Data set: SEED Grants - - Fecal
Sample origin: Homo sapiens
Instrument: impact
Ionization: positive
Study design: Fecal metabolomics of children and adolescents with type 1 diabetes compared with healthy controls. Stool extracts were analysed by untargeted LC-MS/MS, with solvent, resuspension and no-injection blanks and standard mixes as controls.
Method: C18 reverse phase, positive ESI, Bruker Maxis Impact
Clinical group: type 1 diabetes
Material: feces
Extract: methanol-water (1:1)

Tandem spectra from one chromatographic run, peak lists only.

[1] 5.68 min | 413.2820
  x 411.2665 i 100.0
  x 413.2808 i 20.2

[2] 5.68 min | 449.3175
  x 145.1072 i 12.1
  x 147.1230 i 27.8
  x 165.1347 i 6.2
  x 199.1571 i 5.9
  x 307.2544 i 12.1
  x 309.2694 i 5.8
  x 325.2657 i 100.0
  x 326.2693 i 29.8
  x 335.2504 i 14.5
  x 353.2615 i 36.5
  x 354.2652 i 10.4
  x 355.2755 i 5.8
  x 371.2726 i 83.7
  x 372.2758 i 24.5

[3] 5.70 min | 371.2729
  x 105.0741 i 12.3
  x 145.1076 i 46.8
  x 147.1234 i 100.0
  x 159.1242 i 16.7
  x 161.1395 i 16.1
  x 197.1409 i 17.0
  x 199.1566 i 29.0
  x 211.1580 i 12.4
  x 213.1730 i 19.0
  x 307.2546 i 22.9
  x 325.2657 i 73.1
  x 326.2693 i 16.1
  x 335.2506 i 13.0
  x 353.2616 i 15.6

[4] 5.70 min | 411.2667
  x 145.1077 i 1.8
  x 147.1229 i 2.7
  x 159.1235 i 0.9
  x 161.1387 i 1.0
  x 199.1575 i 1.0
  x 307.2534 i 1.0
  x 325.2662 i 3.5
  x 326.2674 i 1.6
  x 327.2719 i 1.1
  x 353.2604 i 1.3
  x 355.2730 i 0.9
  x 409.2246 i 1.0
  x 409.2698 i 1.2
  x 411.2667 i 100.0

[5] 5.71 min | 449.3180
  x 145.1076 i 10.4
  x 147.1234 i 27.3
  x 161.1397 i 5.2
  x 165.1346 i 6.7
  x 199.1570 i 5.6
  x 213.1732 i 7.1
  x 307.2545 i 12.5
  x 325.2657 i 100.0
  x 326.2691 i 28.6
  x 335.2505 i 14.1
  x 353.2617 i 38.3
  x 354.2657 i 11.1
  x 371.2726 i 92.3
  x 372.2762 i 25.3

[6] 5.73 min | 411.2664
  x 119.0907 i 1.7
  x 145.1069 i 1.6
  x 147.1232 i 3.4
  x 161.1398 i 1.3
  x 325.2656 i 3.4
  x 326.2688 i 1.4
  x 327.2731 i 1.3
  x 335.2488 i 1.2
  x 353.2616 i 1.1
  x 355.2745 i 1.0
  x 371.2735 i 1.0
  x 409.2236 i 1.3
  x 409.2711 i 1.6
  x 411.2663 i 100.0

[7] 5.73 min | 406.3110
  x 145.1071 i 16.7
  x 147.1232 i 40.3
  x 161.1392 i 9.0
  x 199.1560 i 9.2
  x 211.1571 i 8.2
  x 213.1727 i 10.9
  x 307.2549 i 15.7
  x 325.2658 i 100.0
  x 326.2692 i 23.8
  x 335.2504 i 14.0
  x 353.2617 i 34.9
  x 354.2647 i 10.5
  x 371.2728 i 61.5
  x 372.2769 i 14.5

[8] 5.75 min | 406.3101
  x 145.1070 i 21.8
  x 147.1232 i 45.8
  x 159.1236 i 9.2
  x 161.1397 i 11.0
  x 199.1563 i 11.3
  x 213.1724 i 12.2
  x 307.2540 i 12.3
  x 325.2657 i 100.0
  x 326.2692 i 25.7
  x 335.2500 i 16.7
  x 353.2616 i 37.7
  x 354.2626 i 10.8
  x 371.2724 i 63.4
  x 372.2756 i 19.1

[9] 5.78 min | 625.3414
  x 189.1202 i 2.6
  x 211.1026 i 9.4
  x 227.1371 i 6.8
  x 393.9860 i 2.8
  x 437.2305 i 28.6
  x 438.2344 i 7.6
  x 476.0120 i 2.9
  x 478.0060 i 4.8
  x 540.0256 i 12.5
  x 558.0361 i 4.8
  x 622.0504 i 100.0
  x 623.0533 i 24.8
  x 623.3714 i 3.5
  x 625.3412 i 96.9

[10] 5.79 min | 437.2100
  x 119.0906 i 2.9
  x 145.1077 i 4.9
  x 147.1227 i 3.0
  x 149.1023 i 3.1
  x 159.1251 i 3.7
  x 247.0955 i 3.8
  x 351.2006 i 2.9
  x 353.2153 i 3.3
  x 369.2107 i 6.0
  x 371.2233 i 4.7
  x 434.2764 i 4.9
  x 434.3685 i 2.9
  x 435.2873 i 90.6
  x 437.2093 i 100.0

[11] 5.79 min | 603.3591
  x 97.1057 i 11.8
  x 125.1011 i 37.5
  x 153.0981 i 14.1
  x 171.1087 i 27.8
  x 189.1199 i 49.6
  x 227.1370 i 100.0
  x 228.1407 i 16.1
  x 245.1484 i 13.1
  x 397.2367 i 64.0
  x 398.2404 i 16.1
  x 415.2481 i 65.4
  x 416.2509 i 18.0
  x 567.3365 i 13.9
  x 585.3466 i 16.0

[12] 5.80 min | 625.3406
  x 125.1004 i 2.7
  x 189.1208 i 2.4
  x 211.1028 i 10.6
  x 227.1369 i 6.3
  x 415.2480 i 2.9
  x 437.2305 i 30.3
  x 438.2331 i 8.5
  x 478.0072 i 4.0
  x 540.0240 i 9.4
  x 558.0375 i 3.3
  x 622.0504 i 73.8
  x 623.0538 i 17.9
  x 623.3668 i 3.0
  x 625.3416 i 100.0

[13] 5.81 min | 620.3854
  x 125.1016 i 23.0
  x 171.1088 i 22.4
  x 189.1203 i 36.8
  x 227.1370 i 100.0
  x 397.2369 i 65.7
  x 415.2476 i 74.8
  x 416.2505 i 18.6
  x 437.2309 i 30.2
  x 478.0050 i 25.8
  x 540.0249 i 63.5
  x 558.0369 i 25.5
  x 585.3468 i 26.4
  x 617.3889 i 30.3
  x 618.3892 i 19.5

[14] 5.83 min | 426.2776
  x 93.0742 i 5.9
  x 95.0892 i 7.3
  x 107.0904 i 9.1
  x 119.0908 i 5.6
  x 145.1063 i 6.5
  x 147.1227 i 7.4
  x 149.1026 i 8.1
  x 155.0157 i 7.1
  x 254.2573 i 16.1
  x 285.2543 i 100.0
  x 286.2569 i 15.0
  x 405.3271 i 6.0
  x 423.2505 i 5.5
  x 423.2896 i 9.7

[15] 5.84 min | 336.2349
  x 81.0748 i 12.0
  x 93.0740 i 14.3
  x 95.0891 i 8.5
  x 105.0381 i 7.6
  x 109.0686 i 9.9
  x 147.1211 i 8.7
  x 195.1098 i 8.0
  x 217.0911 i 9.9
  x 227.0670 i 9.9
  x 229.0831 i 8.4
  x 247.0958 i 17.2
  x 259.1761 i 14.7
  x 294.2533 i 16.2
  x 336.2352 i 100.0

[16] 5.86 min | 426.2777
  x 95.0894 i 5.9
  x 109.1058 i 7.3
  x 121.1051 i 4.4
  x 133.1080 i 3.8
  x 135.1228 i 4.7
  x 149.1025 i 3.9
  x 151.0816 i 5.5
  x 155.0164 i 8.9
  x 254.2577 i 14.3
  x 285.2543 i 100.0
  x 286.2588 i 19.4
  x 423.2492 i 4.5
  x 423.2874 i 9.1
  x 424.2919 i 4.4

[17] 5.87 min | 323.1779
  x 105.0740 i 15.4
  x 107.0529 i 15.5
  x 133.0696 i 51.5
  x 145.0695 i 15.4
  x 151.0821 i 56.6
  x 157.0700 i 17.2
  x 161.0657 i 66.8
  x 176.0906 i 100.0
  x 177.0988 i 34.8
  x 189.0998 i 22.8
  x 243.1110 i 15.1
  x 259.1808 i 23.3
  x 321.2154 i 14.3
  x 323.1752 i 18.4

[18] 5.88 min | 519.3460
  x 125.1029 i 3.4
  x 135.1215 i 3.9
  x 146.0854 i 3.5
  x 374.3203 i 16.3
  x 375.3211 i 4.5
  x 411.3036 i 4.9
  x 499.3463 i 4.2
  x 501.3375 i 4.9
  x 503.3516 i 4.0
  x 516.3552 i 11.0
  x 516.3823 i 12.5
  x 517.3325 i 54.7
  x 517.3985 i 34.1
  x 519.3478 i 100.0

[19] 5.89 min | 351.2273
  x 109.1067 i 8.9
  x 121.1067 i 10.2
  x 133.0682 i 9.9
  x 133.1058 i 9.0
  x 161.1393 i 10.8
  x 247.1000 i 11.1
  x 263.0916 i 10.6
  x 291.2083 i 12.8
  x 332.2383 i 31.8
  x 333.2222 i 17.8
  x 335.2018 i 13.4
  x 349.2131 i 37.6
  x 349.2481 i 32.8
  x 351.2281 i 100.0

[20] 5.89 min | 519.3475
  x 95.0899 i 3.1
  x 146.0871 i 5.6
  x 281.1856 i 3.3
  x 374.3209 i 23.3
  x 375.3263 i 3.9
  x 487.3909 i 3.6
  x 498.3730 i 3.4
  x 499.3193 i 3.5
  x 501.3355 i 3.3
  x 503.3521 i 5.5
  x 516.3755 i 13.3
  x 517.3328 i 48.3
  x 517.4004 i 50.4
  x 519.3474 i 100.0

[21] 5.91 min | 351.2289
  x 133.1078 i 12.3
  x 217.0845 i 8.1
  x 221.1488 i 9.6
  x 229.0844 i 12.6
  x 231.0978 i 11.0
  x 233.1272 i 9.4
  x 247.0972 i 18.7
  x 291.2061 i 13.0
  x 332.2341 i 42.6
  x 333.2146 i 15.3
  x 333.2415 i 13.0
  x 349.2131 i 30.8
  x 349.2490 i 19.8
  x 351.2284 i 100.0

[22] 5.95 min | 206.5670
  x 56.9698 i 6.7
  x 77.0422 i 20.0
  x 95.0534 i 29.7
  x 105.0392 i 86.2
  x 106.0454 i 9.0
  x 117.0034 i 7.0
  x 160.9989 i 32.2
  x 179.0105 i 56.7
  x 180.0088 i 5.0
  x 184.0114 i 4.9
  x 197.0219 i 100.0

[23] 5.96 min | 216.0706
  x 77.0419 i 8.2
  x 95.0531 i 11.6
  x 105.0394 i 97.3
  x 106.0445 i 2.6
  x 117.0076 i 6.6
  x 160.9994 i 27.1
  x 166.0014 i 2.1
  x 179.0094 i 46.2
  x 180.0144 i 2.0
  x 184.0112 i 3.8
  x 197.0216 i 100.0
  x 198.0269 i 4.1
  x 202.0249 i 3.0

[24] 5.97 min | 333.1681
  x 105.0388 i 32.4
  x 106.0421 i 3.0
  x 149.0673 i 100.0
  x 150.0707 i 13.0
  x 197.0219 i 2.7
  x 215.0333 i 3.6

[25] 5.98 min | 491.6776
  x 105.0387 i 41.6
  x 149.0673 i 66.4
  x 150.0706 i 7.0
  x 179.0109 i 4.3
  x 197.0222 i 7.5
  x 215.0334 i 10.4
  x 267.0670 i 7.6
  x 285.0781 i 9.5
  x 334.1124 i 100.0
  x 335.1151 i 13.9
  x 371.0980 i 14.3
  x 389.1088 i 9.2
  x 475.1284 i 33.8
  x 476.1316 i 10.0

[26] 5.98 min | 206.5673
  x 77.0413 i 18.3
  x 95.0541 i 12.4
  x 105.0393 i 100.0
  x 106.0456 i 4.5
  x 117.0068 i 6.2
  x 160.9989 i 37.6
  x 179.0109 i 62.3
  x 180.0162 i 6.3
  x 181.0139 i 4.1
  x 184.0168 i 5.7
  x 197.0215 i 95.8
  x 198.0263 i 6.5

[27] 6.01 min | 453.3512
  x 147.1243 i 11.9
  x 161.1405 i 11.7
  x 301.2299 i 9.5
  x 337.2679 i 37.8
  x 355.2795 i 63.2
  x 356.2844 i 15.8
  x 357.2949 i 37.5
  x 358.2983 i 11.6
  x 373.2910 i 17.9
  x 422.3239 i 11.0
  x 423.3090 i 11.3
  x 440.3354 i 100.0
  x 441.3200 i 18.7
  x 450.3776 i 10.1

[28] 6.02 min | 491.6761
  x 105.0385 i 44.3
  x 149.0668 i 69.3
  x 150.0701 i 7.6
  x 179.0103 i 5.3
  x 197.0217 i 8.1
  x 215.0329 i 11.5
  x 267.0662 i 8.0
  x 285.0775 i 9.6
  x 334.1116 i 100.0
  x 335.1142 i 13.3
  x 371.0969 i 14.8
  x 389.1074 i 9.3
  x 475.1264 i 34.6
  x 476.1297 i 9.6

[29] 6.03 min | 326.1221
  x 95.0525 i 6.6
  x 105.0383 i 84.1
  x 106.0427 i 7.3
  x 107.0897 i 4.2
  x 135.1217 i 3.2
  x 149.0665 i 100.0
  x 150.0723 i 10.4
  x 165.1012 i 4.1
  x 181.0432 i 4.7
  x 199.0553 i 15.8
  x 215.0312 i 4.4
  x 225.0725 i 6.6
  x 285.0778 i 4.8
  x 303.0835 i 3.8

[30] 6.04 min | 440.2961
  x 105.0380 i 4.2
  x 109.1069 i 4.0
  x 149.0672 i 9.5
  x 155.0168 i 5.7
  x 161.1401 i 3.3
  x 180.1087 i 8.1
  x 215.0318 i 7.3
  x 268.2770 i 12.6
  x 269.2793 i 3.9
  x 285.0774 i 4.9
  x 299.2716 i 100.0
  x 300.2752 i 23.7
  x 373.2436 i 4.1
  x 399.0935 i 6.4

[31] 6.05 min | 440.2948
  x 81.0733 i 2.9
  x 95.0895 i 3.1
  x 109.1059 i 2.7
  x 123.1225 i 2.9
  x 133.1075 i 2.6
  x 149.0671 i 3.8
  x 155.0179 i 7.8
  x 180.1095 i 7.5
  x 268.2747 i 14.4
  x 269.2793 i 2.8
  x 299.2713 i 100.0
  x 300.2746 i 23.1
  x 373.2413 i 6.2
  x 399.0922 i 2.9

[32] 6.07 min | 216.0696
  x 77.0422 i 15.3
  x 95.0539 i 9.0
  x 95.0902 i 10.4
  x 105.0379 i 78.9
  x 117.0065 i 5.3
  x 153.0292 i 4.6
  x 160.9983 i 19.9
  x 179.0095 i 42.1
  x 183.0486 i 3.9
  x 183.0763 i 4.3
  x 197.0208 i 100.0
  x 203.0692 i 7.5
  x 203.1032 i 4.3
  x 211.0723 i 4.1

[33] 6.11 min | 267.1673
  x 93.0727 i 4.4
  x 131.0921 i 5.1
  x 136.9359 i 8.4
  x 154.9482 i 7.1
  x 172.9579 i 4.7
  x 179.0089 i 5.8
  x 197.0219 i 9.7
  x 215.0309 i 14.8
  x 225.0852 i 4.2
  x 245.0848 i 7.0
  x 249.1570 i 19.4
  x 250.1600 i 5.3
  x 265.1551 i 4.8
  x 267.1686 i 100.0

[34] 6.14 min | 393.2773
  x 95.0890 i 6.1
  x 105.0398 i 4.2
  x 121.1067 i 3.5
  x 125.1007 i 4.3
  x 134.1005 i 3.7
  x 149.0673 i 4.5
  x 229.0881 i 5.1
  x 245.0815 i 7.5
  x 247.0949 i 6.2
  x 261.1134 i 4.3
  x 373.2434 i 6.3
  x 391.2227 i 6.4
  x 391.2643 i 18.5
  x 393.2776 i 100.0

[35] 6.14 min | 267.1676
  x 81.0750 i 9.3
  x 119.0931 i 8.7
  x 121.1062 i 6.6
  x 136.9353 i 7.2
  x 145.1082 i 6.2
  x 154.9481 i 11.2
  x 172.9576 i 9.0
  x 197.0215 i 8.8
  x 215.0319 i 10.9
  x 217.0842 i 8.1
  x 228.9914 i 7.0
  x 249.1583 i 32.2
  x 265.1531 i 9.4
  x 267.1678 i 100.0

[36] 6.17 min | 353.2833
  x 81.0738 i 14.8
  x 93.0740 i 13.5
  x 95.0906 i 20.3
  x 107.0904 i 13.4
  x 109.1073 i 11.1
  x 121.1066 i 21.9
  x 131.0918 i 21.3
  x 149.1382 i 12.0
  x 173.1403 i 11.5
  x 233.0880 i 100.0
  x 234.0921 i 10.6
  x 247.0957 i 12.3
  x 261.2335 i 13.6
  x 351.2307 i 22.4

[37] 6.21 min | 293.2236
  x 81.0375 i 13.5
  x 91.0578 i 11.1
  x 93.0742 i 9.5
  x 95.0533 i 45.0
  x 105.0756 i 10.0
  x 107.0542 i 8.8
  x 121.1051 i 8.3
  x 149.1028 i 11.6
  x 151.1193 i 100.0
  x 152.1216 i 13.9
  x 159.1245 i 13.0
  x 163.1183 i 10.8
  x 177.1340 i 9.3
  x 293.2240 i 29.1

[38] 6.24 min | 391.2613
  x 107.0897 i 5.9
  x 109.1066 i 5.9
  x 131.0921 i 5.4
  x 134.1026 i 12.1
  x 135.1224 i 6.2
  x 145.1078 i 9.3
  x 147.1221 i 5.9
  x 233.0822 i 6.2
  x 263.0891 i 7.2
  x 349.1828 i 6.4
  x 388.3033 i 5.3
  x 389.2477 i 17.2
  x 389.3084 i 5.1
  x 391.2616 i 100.0

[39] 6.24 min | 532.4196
  x 141.0975 i 4.9
  x 158.1248 i 6.2
  x 317.1846 i 4.4
  x 374.3202 i 100.0
  x 375.3238 i 25.2
  x 376.3262 i 3.3
  x 425.3244 i 4.4
  x 444.3665 i 5.8
  x 512.3967 i 2.9
  x 514.4094 i 36.2
  x 515.4117 i 16.7
  x 529.3708 i 9.0
  x 530.3787 i 7.1
  x 532.4205 i 67.8

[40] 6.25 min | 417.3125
  x 95.0904 i 11.1
  x 106.0551 i 27.6
  x 116.0393 i 10.0
  x 121.1086 i 9.8
  x 135.1210 i 9.5
  x 145.0675 i 61.4
  x 163.0798 i 8.7
  x 237.2317 i 26.6
  x 246.2325 i 25.9
  x 266.2581 i 13.5
  x 296.2711 i 16.0
  x 414.2778 i 18.7
  x 415.2802 i 23.1
  x 415.3183 i 100.0

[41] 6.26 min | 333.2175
  x 95.0893 i 2.7
  x 105.0381 i 30.7
  x 106.0414 i 3.5
  x 149.0664 i 100.0
  x 150.0696 i 13.6
  x 229.0854 i 3.3
  x 233.0806 i 2.7
  x 247.0932 i 3.2
  x 318.2249 i 2.2
  x 331.2019 i 3.5
  x 333.2182 i 6.7

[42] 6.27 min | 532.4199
  x 141.0974 i 5.7
  x 158.1254 i 5.4
  x 317.1855 i 2.7
  x 374.3211 i 100.0
  x 375.3250 i 27.3
  x 376.3273 i 3.5
  x 425.3237 i 6.4
  x 444.3651 i 6.9
  x 514.4095 i 42.4
  x 515.4120 i 15.9
  x 516.4133 i 3.2
  x 529.3708 i 6.0
  x 530.3679 i 3.9
  x 532.4200 i 68.7

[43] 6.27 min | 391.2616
  x 81.0742 i 4.1
  x 95.0897 i 2.9
  x 109.1059 i 3.3
  x 119.0900 i 3.3
  x 121.1069 i 2.9
  x 133.1072 i 3.2
  x 141.0987 i 3.0
  x 149.0669 i 8.4
  x 233.0815 i 6.4
  x 247.0971 i 3.5
  x 263.0928 i 3.6
  x 329.2130 i 3.2
  x 389.2480 i 11.4
  x 391.2618 i 100.0

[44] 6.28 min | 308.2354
  x 95.0896 i 7.7
  x 122.0646 i 5.6
  x 125.1014 i 7.0
  x 133.1094 i 8.1
  x 134.1022 i 5.6
  x 135.0864 i 9.4
  x 164.1145 i 100.0
  x 165.1180 i 6.8
  x 192.1466 i 86.9
  x 193.1475 i 8.9
  x 262.2282 i 10.9
  x 288.2065 i 13.9
  x 290.2243 i 18.3
  x 306.2221 i 6.1

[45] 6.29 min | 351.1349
  x 95.0895 i 8.4
  x 107.0894 i 6.8
  x 109.1064 i 7.0
  x 135.1259 i 7.4
  x 179.1499 i 7.3
  x 229.0841 i 7.4
  x 245.0875 i 7.4
  x 247.0970 i 8.3
  x 311.2022 i 9.6
  x 329.2148 i 9.9
  x 333.2166 i 6.4
  x 349.2120 i 14.6
  x 349.2534 i 8.6
  x 351.1346 i 100.0

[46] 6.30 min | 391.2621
  x 81.0744 i 4.1
  x 105.0750 i 2.9
  x 121.1049 i 3.0
  x 131.0924 i 3.3
  x 134.1038 i 3.6
  x 135.0867 i 3.3
  x 149.0672 i 5.0
  x 159.1234 i 2.8
  x 163.0822 i 5.5
  x 173.1366 i 3.1
  x 311.2019 i 3.9
  x 329.2140 i 3.8
  x 389.2462 i 10.2
  x 391.2615 i 100.0

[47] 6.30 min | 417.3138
  x 106.0548 i 24.7
  x 107.0914 i 11.6
  x 109.1073 i 12.4
  x 121.1067 i 7.2
  x 135.1225 i 8.6
  x 145.0674 i 64.6
  x 147.1230 i 10.3
  x 163.0793 i 15.7
  x 237.2309 i 27.1
  x 266.2602 i 13.3
  x 414.2805 i 15.9
  x 415.2285 i 10.1
  x 415.2747 i 24.6
  x 415.3199 i 100.0

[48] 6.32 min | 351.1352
  x 81.0740 i 4.1
  x 91.0575 i 6.3
  x 95.0907 i 5.2
  x 107.0899 i 6.4
  x 133.1064 i 4.6
  x 147.1239 i 3.9
  x 151.1153 i 4.6
  x 165.0971 i 5.9
  x 165.1358 i 4.6
  x 311.2047 i 6.3
  x 329.2111 i 7.1
  x 349.2113 i 8.9
  x 349.2499 i 7.0
  x 351.1352 i 100.0

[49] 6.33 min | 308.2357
  x 93.0722 i 4.5
  x 105.0724 i 4.3
  x 107.0891 i 4.4
  x 119.0912 i 5.3
  x 123.0486 i 17.5
  x 125.1009 i 6.0
  x 151.0844 i 4.4
  x 164.1144 i 29.7
  x 178.1306 i 4.8
  x 179.1151 i 7.0
  x 192.1468 i 20.3
  x 193.1315 i 100.0
  x 194.1346 i 12.4
  x 207.1468 i 9.0

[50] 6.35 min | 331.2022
  x 81.0739 i 2.1
  x 105.0384 i 31.3
  x 105.0759 i 2.3
  x 106.0426 i 3.7
  x 107.0915 i 2.8
  x 119.0548 i 16.3
  x 135.0513 i 2.9
  x 135.1228 i 2.1
  x 149.0665 i 100.0
  x 150.0688 i 7.2
  x 163.0827 i 20.3
  x 329.2184 i 2.5
  x 331.2015 i 23.3

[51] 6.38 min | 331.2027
  x 93.0746 i 2.4
  x 95.0907 i 3.4
  x 105.0383 i 31.8
  x 106.0418 i 4.2
  x 107.0908 i 2.8
  x 119.0550 i 9.1
  x 135.0518 i 5.2
  x 149.0669 i 100.0
  x 150.0701 i 10.1
  x 163.0827 i 10.0
  x 231.1026 i 2.3
  x 311.2009 i 2.8
  x 329.2193 i 2.3
  x 331.2026 i 40.0

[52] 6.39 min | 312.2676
  x 105.0381 i 28.1
  x 142.1655 i 68.6
  x 143.1701 i 7.2
  x 149.0668 i 76.4
  x 165.0992 i 22.8
  x 166.1018 i 19.3
  x 168.1467 i 100.0
  x 169.1481 i 7.5
  x 182.1615 i 10.7
  x 186.1572 i 20.0
  x 193.1320 i 27.9
  x 194.1350 i 36.2
  x 294.2546 i 11.6
  x 312.2695 i 13.6

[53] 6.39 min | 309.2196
  x 93.0743 i 2.7
  x 107.0909 i 3.5
  x 123.0496 i 14.2
  x 142.1651 i 7.0
  x 151.0820 i 2.9
  x 151.1181 i 3.3
  x 165.0987 i 74.0
  x 166.1021 i 7.8
  x 168.1463 i 14.3
  x 177.1370 i 3.0
  x 179.1155 i 12.3
  x 193.1315 i 100.0
  x 194.1348 i 11.2
  x 263.2138 i 6.1

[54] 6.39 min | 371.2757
  x 93.0739 i 36.9
  x 95.0544 i 35.0
  x 95.0903 i 34.3
  x 107.0901 i 43.0
  x 133.1076 i 61.2
  x 135.1228 i 48.9
  x 147.1230 i 30.7
  x 151.1188 i 90.1
  x 161.1044 i 31.6
  x 163.1186 i 42.6
  x 165.1349 i 50.4
  x 193.1315 i 79.7
  x 235.1801 i 100.0
  x 277.2292 i 50.5

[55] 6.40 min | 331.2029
  x 95.0529 i 2.7
  x 105.0381 i 24.9
  x 106.0427 i 2.9
  x 109.1073 i 3.0
  x 119.0911 i 2.7
  x 121.1066 i 4.4
  x 135.0501 i 7.8
  x 145.1090 i 2.4
  x 149.0670 i 100.0
  x 150.0691 i 9.6
  x 163.0812 i 2.8
  x 311.2014 i 3.0
  x 329.2112 i 3.0
  x 331.2015 i 42.6

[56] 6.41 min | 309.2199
  x 81.0724 i 4.3
  x 107.0905 i 4.4
  x 109.0348 i 3.9
  x 123.0496 i 12.2
  x 142.1653 i 24.5
  x 151.1195 i 5.4
  x 165.0989 i 100.0
  x 166.1024 i 9.3
  x 168.1464 i 29.9
  x 179.1149 i 17.0
  x 193.1311 i 66.2
  x 194.1359 i 5.3
  x 245.2024 i 3.9
  x 263.2119 i 5.7

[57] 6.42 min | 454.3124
  x 81.0738 i 2.9
  x 83.0894 i 3.6
  x 85.1040 i 3.4
  x 98.9885 i 13.3
  x 109.1050 i 4.3
  x 155.0178 i 39.4
  x 173.0281 i 3.8
  x 216.0719 i 2.9
  x 282.2914 i 17.0
  x 283.2968 i 4.6
  x 313.2884 i 100.0
  x 314.2924 i 24.9
  x 451.2874 i 4.7
  x 451.3207 i 4.6

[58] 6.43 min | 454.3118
  x 95.0909 i 2.9
  x 98.9896 i 16.3
  x 109.1065 i 3.0
  x 135.1232 i 2.9
  x 155.0176 i 42.9
  x 173.0298 i 4.8
  x 239.2490 i 3.6
  x 282.2912 i 18.2
  x 283.2982 i 3.3
  x 313.2883 i 100.0
  x 314.2898 i 22.8
  x 315.2934 i 3.7
  x 451.2855 i 3.9
  x 451.3158 i 4.8

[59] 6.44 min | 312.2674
  x 95.0895 i 8.8
  x 105.0388 i 26.9
  x 142.1666 i 51.1
  x 149.0665 i 63.1
  x 154.1303 i 21.0
  x 156.1822 i 69.1
  x 165.0989 i 44.2
  x 166.1023 i 34.1
  x 168.1458 i 100.0
  x 169.1505 i 9.0
  x 182.1629 i 33.5
  x 186.1584 i 20.9
  x 294.2559 i 18.8
  x 312.2666 i 19.4

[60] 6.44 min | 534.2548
  x 105.0388 i 10.5
  x 113.0657 i 3.6
  x 149.0668 i 100.0
  x 150.0702 i 12.4
  x 193.0952 i 9.0
  x 347.1248 i 4.0
  x 351.1608 i 2.8
  x 374.3211 i 10.3
  x 375.3256 i 2.8
  x 417.1692 i 2.2
  x 514.4097 i 3.2
  x 531.3865 i 19.3
  x 532.3190 i 4.0
  x 532.3903 i 12.4
